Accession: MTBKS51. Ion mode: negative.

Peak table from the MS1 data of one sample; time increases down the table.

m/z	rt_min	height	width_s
643.233	4.30	9.1e0	4
168.837	4.30	8.1e0	7
662.202	4.30	5.3e1	6
693.076	4.30	5.0e1	3
132.870	4.30	1.3e1	5
437.094	4.30	1.2e1	4
118.994	4.30	7.1e0	5
651.263	4.30	6.1e0	7
1359.342	4.31	2.9e1	4
413.100	4.31	1.1e1	3
102.947	4.33	1.5e1	12
944.367	4.34	2.2e1	3
623.151	4.35	4.5e1	4
518.162	4.35	3.3e1	3
160.892	4.35	5.1e0	4
777.253	4.36	4.6e1	3
761.264	4.36	1.3e1	3
741.173	4.36	1.0e1	4
103.918	4.36	1.1e1	6
115.919	4.36	8.1e0	5
830.218	4.36	6.7e0	6
747.217	4.37	1.0e1	6
174.826	4.37	5.1e0	4
852.132	4.38	3.4e1	3
563.119	4.39	3.5e1	4
134.868	4.39	1.1e1	5
134.990	4.39	7.5e0	5
749.289	4.39	4.1e0	5
475.169	4.40	5.4e1	4
523.212	4.40	4.7e1	3
361.160	4.40	4.6e1	2
480.100	4.40	3.1e1	2
482.088	4.40	6.1e0	5
944.335	4.41	9.1e0	3
146.932	4.41	7.0e0	4
510.193	4.42	1.7e1	6
383.165	4.42	1.0e1	3
777.261	4.43	4.0e1	5
672.042	4.43	4.1e0	4
521.195	4.44	6.1e1	3
359.146	4.44	4.3e1	3
755.202	4.44	1.4e1	3
855.242	4.44	9.1e0	3
721.147	4.44	8.1e0	4
162.982	4.44	8.1e0	3
639.255	4.44	7.1e0	6
125.875	4.44	6.1e0	3
740.197	4.45	4.6e1	4
761.281	4.45	5.1e0	4
112.979	4.45	4.1e0	4
103.919	4.47	1.1e1	6
578.971	4.50	5.7e1	4
170.833	4.50	2.2e1	4
1111.003	4.50	7.5e0	3
511.053	4.51	5.9e1	5
383.057	4.51	4.6e1	5
1014.056	4.51	2.9e1	4
496.055	4.51	1.5e1	4
598.970	4.51	1.2e1	4
445.035	4.52	6.2e1	3
875.176	4.52	5.6e1	3
959.128	4.52	3.8e1	4
532.983	4.52	3.2e1	4
559.020	4.52	2.4e1	3
1004.086	4.52	1.8e1	3
565.941	4.52	1.6e1	4
893.261	4.52	1.1e1	4
154.050	4.52	4.9e1	4
495.060	4.52	4.6e1	5
168.838	4.52	2.0e1	2
226.875	4.52	2.0e1	4
144.043	4.52	1.3e1	3
692.941	4.52	1.0e1	3
466.068	4.53	2.8e1	4
172.829	4.53	1.7e1	7
174.830	4.53	1.2e1	4
425.865	4.53	7.1e0	2
511.044	4.55	5.2e1	4
473.153	4.57	4.1e1	3
591.162	4.57	1.4e1	3
1016.257	4.59	3.5e1	3
704.025	4.59	2.9e1	5
646.133	4.60	2.4e1	4
630.062	4.61	6.2e1	4
672.066	4.61	2.8e1	3
685.081	4.62	3.4e1	3
432.094	4.62	2.4e1	5
821.984	4.62	2.2e1	3
699.243	4.62	1.4e1	3
445.068	4.62	9.1e0	3
681.069	4.63	2.8e1	4
661.122	4.63	2.0e1	3
765.069	4.63	9.4e0	2
667.244	4.63	6.0e1	4
907.321	4.63	5.1e1	5
665.136	4.63	4.6e1	6
593.151	4.63	2.7e1	7
782.291	4.63	2.7e1	3
383.164	4.63	1.4e1	6
744.081	4.63	9.1e0	5
634.267	4.64	1.8e1	5
973.334	4.64	9.1e0	8
206.082	4.65	2.4e1	4
650.265	4.65	1.1e1	4
162.982	4.67	9.1e0	4
168.839	4.67	9.1e0	4
173.869	4.67	8.1e0	4
567.204	4.68	2.2e1	4
644.044	4.68	1.2e1	3
475.145	4.68	9.1e0	6
557.187	4.69	1.9e1	4
592.152	4.69	1.4e1	4
518.063	4.69	1.0e1	3
146.938	4.69	9.8e0	5
115.920	4.69	9.1e0	5
183.012	4.70	2.0e1	7
609.161	4.70	1.7e1	4
223.055	4.70	1.1e1	5
100.928	4.72	8.0e0	3
1003.358	4.72	7.1e0	6
141.870	4.72	4.1e0	5
454.012	4.74	6.0e1	4
161.043	4.74	3.4e1	4
771.213	4.74	1.9e1	3
444.990	4.74	4.8e0	3
113.024	4.74	8.8e0	5
125.875	4.75	6.7e0	4
624.027	4.75	4.1e0	5
718.283	4.77	2.8e1	5
103.922	4.77	1.1e1	4
1003.324	4.78	7.1e0	6
123.900	4.78	6.1e0	3
632.080	4.79	5.0e1	4
371.107	4.79	4.7e1	4
585.180	4.79	2.5e1	5
195.064	4.80	4.5e1	5
559.049	4.80	2.9e1	5
183.013	4.80	1.8e1	15
170.833	4.80	1.4e1	6
907.339	4.80	1.3e1	3
178.026	4.80	6.1e0	3
913.344	4.81	1.9e1	6
345.104	4.82	3.8e1	3
102.946	4.82	1.7e1	5
576.052	4.82	9.3e0	3
558.048	4.82	8.1e0	4
388.163	4.83	9.1e0	3
761.255	4.85	1.2e1	4
593.160	4.85	6.1e0	4
565.183	4.86	6.3e1	4
390.124	4.87	3.0e1	3
843.218	4.87	1.3e1	2
965.320	4.88	2.9e1	4
499.908	4.88	2.5e1	5
172.832	4.88	1.3e1	8
740.062	4.89	5.0e1	6
770.044	4.89	2.6e1	3
1077.136	4.90	4.2e1	4
151.037	4.90	3.4e1	5
1059.173	4.90	3.3e1	3
323.048	4.90	3.0e1	3
407.117	4.90	2.7e1	4
802.115	4.90	2.2e1	3
1413.211	4.90	2.0e1	2
745.068	4.90	6.3e1	5
371.063	4.90	6.1e1	3
180.076	4.90	5.9e1	6
342.107	4.90	4.8e1	6
1042.178	4.90	4.4e1	3
1127.055	4.90	4.1e1	4
1467.150	4.90	3.7e1	4
238.048	4.90	3.7e1	4
1020.225	4.90	3.4e1	2
747.193	4.90	3.2e1	3
746.058	4.90	3.1e1	4
595.114	4.90	2.9e1	4
549.126	4.90	2.2e1	4
765.047	4.90	2.2e1	9
719.092	4.91	5.8e1	5
1355.292	4.91	5.7e1	3
116.927	4.91	4.6e1	44
699.112	4.91	4.3e1	8
1079.118	4.91	2.4e1	4
121.029	4.91	2.3e1	4
152.045	4.91	2.2e1	5
189.059	4.91	1.4e1	5
748.054	4.92	6.3e1	3
563.129	4.92	4.1e1	6
153.055	4.92	2.7e1	8
780.046	4.92	2.7e1	5
442.953	4.92	2.5e1	4
393.978	4.92	2.2e1	3
479.110	4.92	2.1e1	4
720.084	4.92	2.1e1	6
1475.140	4.92	1.7e1	3
115.919	4.92	1.4e1	6
183.019	4.93	1.8e1	5
1080.106	4.93	1.7e1	4
579.133	4.94	2.5e1	8
943.350	4.94	1.9e1	5
489.948	4.94	1.9e1	5
484.998	4.95	4.9e1	8
428.963	4.95	3.4e1	7
351.007	4.95	3.0e1	5
753.214	4.95	2.5e1	4
481.994	4.95	1.6e1	3
830.982	4.95	1.4e1	4
946.275	4.95	1.4e1	3
970.125	4.96	1.3e1	3
492.067	4.96	3.3e1	3
467.932	4.96	2.6e1	9
420.979	4.97	6.2e1	5
1126.062	4.97	5.6e1	3
743.052	4.97	5.5e1	3
135.038	4.97	3.2e1	4
770.028	4.97	2.8e1	6
736.065	4.98	5.2e1	4
440.959	4.98	4.8e1	3
231.927	4.98	2.5e1	5
615.210	4.98	2.1e1	6
814.307	4.98	2.0e1	2
811.289	4.98	1.4e1	6
338.066	4.99	4.7e1	3
187.940	4.99	3.7e1	4
501.903	4.99	3.4e1	4
499.911	4.99	3.2e1	3
527.014	4.99	3.1e1	6
747.054	4.99	2.6e1	3
617.047	4.99	2.6e1	6
429.109	4.99	2.5e1	4
1128.067	4.99	2.4e1	6
764.037	4.99	2.1e1	3
755.034	4.99	1.5e1	3
163.038	5.00	5.5e1	4
1125.053	5.00	4.1e1	4
695.130	5.01	4.7e1	4
469.197	5.01	2.1e1	5
795.307	5.01	1.2e1	3
813.326	5.01	4.8e1	5
501.912	5.01	2.5e1	4
729.249	5.01	1.7e1	3
107.050	5.01	9.1e0	4
494.078	5.02	4.6e1	4
170.829	5.02	1.1e1	7
665.118	5.03	3.7e1	4
778.039	5.03	1.5e1	5
779.029	5.03	1.4e1	3
753.233	5.04	3.0e1	5
389.118	5.07	6.3e1	9
618.098	5.07	3.8e1	4
103.921	5.07	1.0e1	5
577.158	5.07	2.7e1	6
764.295	5.07	1.5e1	4
448.095	5.07	1.5e1	4
103.917	5.07	1.2e1	4
134.868	5.09	1.2e1	10
162.990	5.09	9.1e0	5
207.026	5.10	4.7e1	4
136.864	5.10	6.7e0	4
207.029	5.11	4.8e1	5
119.049	5.11	2.7e1	4
170.836	5.11	2.2e1	4
532.088	5.11	1.6e1	6
193.049	5.11	1.4e1	3
731.218	5.11	1.2e1	5
808.268	5.12	1.3e1	5
615.224	5.12	1.6e1	5
619.236	5.13	5.1e1	5
656.102	5.13	2.9e1	4
146.933	5.13	1.0e1	6
591.176	5.14	2.9e1	4
732.051	5.14	2.7e1	4
592.190	5.14	1.2e1	4
145.929	5.14	9.1e0	3
427.201	5.15	3.0e1	4
415.201	5.15	2.3e1	5
257.126	5.16	4.3e1	4
535.306	5.16	3.0e1	12
470.203	5.16	2.8e1	5
620.234	5.16	1.7e1	4
627.147	5.16	1.1e1	6
103.919	5.18	1.2e1	5
173.874	5.18	5.1e0	5
133.012	5.18	3.7e1	12
537.326	5.18	1.8e1	3
556.197	5.18	9.1e0	4
633.083	5.18	8.3e0	4
949.350	5.18	6.1e0	5
371.108	5.20	1.8e1	5
902.285	5.20	5.1e0	5
427.098	5.21	4.6e1	4
577.155	5.21	3.3e1	8
172.833	5.23	2.0e1	8
168.832	5.23	7.0e0	6
616.221	5.24	5.1e0	4
121.029	5.26	5.5e1	3
615.208	5.26	1.5e1	6
847.239	5.26	6.1e0	4
678.142	5.27	4.2e1	4
416.107	5.27	2.1e1	4
132.865	5.27	8.0e0	12
466.087	5.29	4.3e1	5
170.831	5.29	2.3e1	4
518.012	5.29	1.2e1	3
482.069	5.29	1.6e1	4
313.123	5.30	3.2e1	4
314.115	5.30	9.1e0	3
854.280	5.30	7.1e0	6
514.992	5.31	1.2e1	3
170.836	5.32	2.4e1	5
731.051	5.32	2.0e1	6
807.293	5.32	6.1e0	3
115.923	5.33	1.0e1	4
162.975	5.33	1.0e1	3
784.139	5.33	7.1e0	3
591.161	5.33	6.1e0	4
427.100	5.34	2.5e1	3
125.876	5.34	8.1e0	3
821.312	5.34	3.3e1	5
760.254	5.35	2.6e1	5
558.215	5.35	2.3e1	4
401.106	5.35	1.7e1	3
321.189	5.36	9.1e0	3
649.260	5.36	7.1e0	4
759.237	5.37	5.1e1	10
757.226	5.38	4.3e1	8
145.934	5.38	6.1e0	7
172.827	5.39	1.2e1	5
823.302	5.39	7.1e0	4
183.013	5.40	1.9e1	20
133.014	5.40	1.5e1	11
428.095	5.40	1.2e1	4
385.146	5.40	3.6e1	5
793.260	5.40	7.1e0	5
179.106	5.41	3.6e1	5
115.920	5.41	1.4e1	5
683.081	5.41	1.3e1	4
178.974	5.41	1.0e1	3
367.108	5.43	2.7e1	5
277.067	5.43	1.6e1	4
474.053	5.43	1.4e1	4
573.165	5.44	2.8e1	3
535.310	5.44	2.4e1	4
731.038	5.44	1.4e1	6
187.855	5.44	5.1e0	8
223.061	5.45	6.1e1	5
689.069	5.45	2.4e1	4
621.336	5.45	6.1e0	4
535.300	5.45	3.3e1	6
349.091	5.45	2.1e1	4
205.047	5.45	1.4e1	2
694.069	5.45	1.1e1	3
737.094	5.46	4.1e1	5
717.072	5.46	2.0e1	5
134.883	5.46	8.7e0	3
161.043	5.46	6.1e0	10
536.312	5.47	8.1e0	7
660.245	5.49	2.3e1	4
759.242	5.50	3.1e1	5
730.059	5.50	1.6e1	3
103.919	5.50	1.3e1	8
206.972	5.50	9.1e0	7
631.242	5.51	4.1e0	4
172.829	5.51	1.3e1	6
385.143	5.53	1.7e1	3
484.061	5.53	7.1e0	5
757.228	5.54	4.6e1	5
127.869	5.54	8.1e0	6
223.060	5.56	3.4e1	4
162.981	5.56	1.3e1	8
543.177	5.56	3.0e1	7
535.319	5.56	2.8e1	3
206.968	5.56	1.3e1	6
116.927	5.57	5.2e1	15
401.122	5.58	9.1e0	5
115.915	5.59	1.2e1	6
793.282	5.59	6.1e0	3
218.866	5.59	6.1e0	5
959.301	5.59	5.1e0	6
775.280	5.59	5.1e0	5
358.021	5.60	1.0e1	5
168.833	5.61	1.5e1	6
160.903	5.61	5.1e0	4
262.864	5.62	1.1e1	3
146.932	5.62	7.1e0	6
561.309	5.62	5.1e0	4
197.803	5.62	5.1e0	2
125.869	5.64	1.2e1	7
621.337	5.64	1.2e1	4
731.037	5.64	7.8e0	4
134.862	5.64	5.1e0	7
179.053	5.65	4.1e0	5
523.340	5.66	2.3e1	5
181.122	5.67	2.2e1	8
127.867	5.67	1.3e1	4
486.083	5.67	2.7e1	6
134.988	5.67	1.1e1	4
611.129	5.67	1.0e1	3
141.865	5.67	4.1e0	5
112.983	5.68	9.1e0	5
